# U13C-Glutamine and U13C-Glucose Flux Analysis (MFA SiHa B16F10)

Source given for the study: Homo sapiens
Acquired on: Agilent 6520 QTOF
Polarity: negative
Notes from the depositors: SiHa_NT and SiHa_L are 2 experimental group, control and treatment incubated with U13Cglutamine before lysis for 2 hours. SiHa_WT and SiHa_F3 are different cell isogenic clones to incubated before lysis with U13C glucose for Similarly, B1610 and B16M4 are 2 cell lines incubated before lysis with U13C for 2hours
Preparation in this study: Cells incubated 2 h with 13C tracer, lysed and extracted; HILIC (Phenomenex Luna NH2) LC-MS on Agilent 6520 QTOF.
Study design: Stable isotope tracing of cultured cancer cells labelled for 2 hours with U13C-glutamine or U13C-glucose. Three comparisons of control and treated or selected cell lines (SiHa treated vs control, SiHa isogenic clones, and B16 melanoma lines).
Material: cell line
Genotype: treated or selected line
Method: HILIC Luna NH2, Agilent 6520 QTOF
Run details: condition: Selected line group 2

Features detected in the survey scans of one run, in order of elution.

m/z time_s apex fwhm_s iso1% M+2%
345.282 145 1.5e3 21 - -
417.323 145 1.1e3 5 - -
793.308 146 2.6e3 16 70 41
123.011 146 1.9e3 25 - -
150.935 146 1.9e3 23 - -
705.561 146 1.2e3 13 - -
673.250 147 1.4e3 15 - -
656.558 147 1.3e3 11 - -
433.141 147 1.2e3 9 - -
681.526 147 1.2e3 14 - -
653.519 147 1.1e3 5 - -
477.356 148 2.6e3 22 - -
617.480 148 2.2e3 13 63 31
679.544 148 2.0e3 11 54 51
533.386 148 1.7e3 12 48 -
281.246 148 1.7e3 18 - -
715.597 148 1.6e3 13 66 42
421.144 148 1.4e3 9 - -
263.101 148 1.3e3 11 - -
551.343 149 3.2e3 12 - -
473.378 149 1.6e3 15 35 -
329.286 149 1.5e3 21 - -
177.043 149 1.4e3 19 - -
401.328 149 1.3e3 16 - -
105.039 149 1.2e3 14 - -
683.581 149 1.1e3 17 - -
259.112 150 2.2e3 66 - -
642.574 150 2.0e3 12 - -
281.104 150 2.0e3 31 - -
684.597 150 1.8e3 18 51 56
466.176 150 1.4e3 8 - -
611.356 150 1.4e3 14 - -
303.073 150 1.3e3 9 - -
643.563 150 1.2e3 12 62 -
480.179 150 1.2e3 12 - -
677.547 151 2.8e3 13 51 -
297.047 151 2.3e3 14 33 -
224.029 151 2.1e3 13 - -
359.121 151 2.0e3 12 - -
120.040 151 1.7e3 75 - -
